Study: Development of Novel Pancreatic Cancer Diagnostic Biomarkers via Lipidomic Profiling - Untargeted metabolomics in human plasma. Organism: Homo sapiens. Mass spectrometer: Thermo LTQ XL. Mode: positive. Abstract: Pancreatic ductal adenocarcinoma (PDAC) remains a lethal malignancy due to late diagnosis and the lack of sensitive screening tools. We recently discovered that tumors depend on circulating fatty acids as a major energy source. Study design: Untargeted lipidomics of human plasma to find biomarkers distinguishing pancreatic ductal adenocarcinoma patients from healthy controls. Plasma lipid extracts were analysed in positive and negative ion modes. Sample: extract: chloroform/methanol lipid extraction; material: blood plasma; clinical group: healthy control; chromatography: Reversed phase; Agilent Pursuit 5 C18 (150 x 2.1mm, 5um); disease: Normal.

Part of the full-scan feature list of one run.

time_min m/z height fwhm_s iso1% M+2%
11.73 367.334 3.2e5 14 - -
11.76 158.963 2.7e5 79 - -
11.79 90.976 2.7e5 41 - -
11.94 83.046 8.7e5 194 - -
11.94 522.558 2.9e5 7 - -
12.13 282.174 2.0e5 28 - -
12.57 368.337 3.0e5 15 - -
12.60 367.334 1.1e6 16 - -
12.62 687.565 2.2e5 9 - -
12.71 369.349 5.3e5 50 - -
12.77 260.192 1.9e5 5 - -
13.11 695.571 2.9e5 26 - -
13.11 690.616 2.5e5 15 - -
13.11 195.035 2.0e5 7 - -
13.34 369.349 2.5e5 8 - -
13.44 143.045 7.8e5 409 - -
13.44 157.061 3.5e5 230 - -
13.44 100.998 3.0e5 280 - -
13.52 195.035 2.2e5 32 - -
13.53 226.950 6.9e5 124 - -
13.60 158.963 4.7e5 128 - -
13.72 185.092 1.2e6 286 - -
13.78 90.976 3.7e5 117 - -
13.82 171.098 3.5e5 273 - -
13.82 282.174 2.8e5 85 - -
13.85 195.035 2.5e5 7 - -
13.89 369.349 6.1e5 26 - -
14.02 209.051 8.1e5 491 - -
14.02 645.556 2.7e5 16 - -
14.02 195.035 2.3e5 13 - -
14.10 260.192 2.9e5 204 - -
14.27 533.524 9.0e5 13 29 -
14.27 410.470 3.5e5 24 - -
14.27 550.589 3.3e5 11 - -
14.28 195.035 2.4e5 84 - -
14.52 353.264 2.6e5 14 - -
14.61 282.174 2.3e5 25 - -
14.70 90.976 2.2e5 7 - -
15.30 369.349 9.3e5 58 28 -
15.61 282.174 2.0e5 12 - -
15.64 666.615 3.8e5 76 - -
15.64 90.976 2.4e5 3 - -
15.68 671.571 4.1e5 78 - -
15.96 353.264 2.0e5 19 - -
16.07 391.282 1.9e5 10 - -
16.35 391.282 1.9e5 5 - -
16.65 391.282 1.9e5 5 - -
16.94 282.174 2.4e5 70 - -
16.97 115.014 3.9e5 407 - -
17.02 157.061 3.2e5 171 - -
17.07 100.998 2.8e5 106 - -
17.13 522.594 2.6e5 26 - -
17.22 438.501 5.4e5 22 - -
17.29 195.035 6.2e5 20 - -
17.56 157.082 9.4e5 140 - -
17.58 83.046 4.2e6 14 - -
17.58 90.976 3.0e6 16 - -
17.58 362.925 6.9e5 16 - -
17.59 226.950 4.2e6 16 - -
17.59 158.963 3.4e6 16 - -
17.59 294.937 8.7e5 16 - -
17.70 220.933 5.1e5 4 - -
17.74 135.101 5.5e5 27 - -
17.79 205.074 1.7e7 7 7 -
17.79 274.974 1.5e6 6 - -
17.80 145.016 1.5e7 7 - -
17.80 189.096 9.3e6 6 12 14
17.80 191.022 2.9e6 6 - -
17.80 129.039 2.3e6 6 - -
17.80 161.065 1.9e6 6 - -
17.80 177.042 1.6e6 6 - -
17.80 258.996 9.1e5 3 - -
17.80 163.027 8.9e5 5 - -
17.94 152.946 4.4e5 27 - -
18.03 185.116 2.8e5 3 - -
18.04 199.168 3.1e5 5 - -
18.34 199.168 3.8e5 25 - -
18.50 121.121 3.1e7 54 - -
18.54 62.068 4.0e5 55 - -
18.54 152.946 3.2e5 19 - -
18.62 121.121 3.5e7 22 - -
18.96 103.111 1.6e7 131 - -
18.96 152.946 3.4e5 8 - -
19.01 121.121 3.4e7 60 - -
19.01 171.098 3.7e5 22 - -
19.06 152.946 3.2e5 12 - -
19.17 171.098 3.0e5 12 - -
19.36 152.946 3.2e5 11 - -
19.42 171.098 3.3e5 14 - -
19.70 171.098 3.3e5 4 - -
19.75 152.946 4.1e5 20 - -
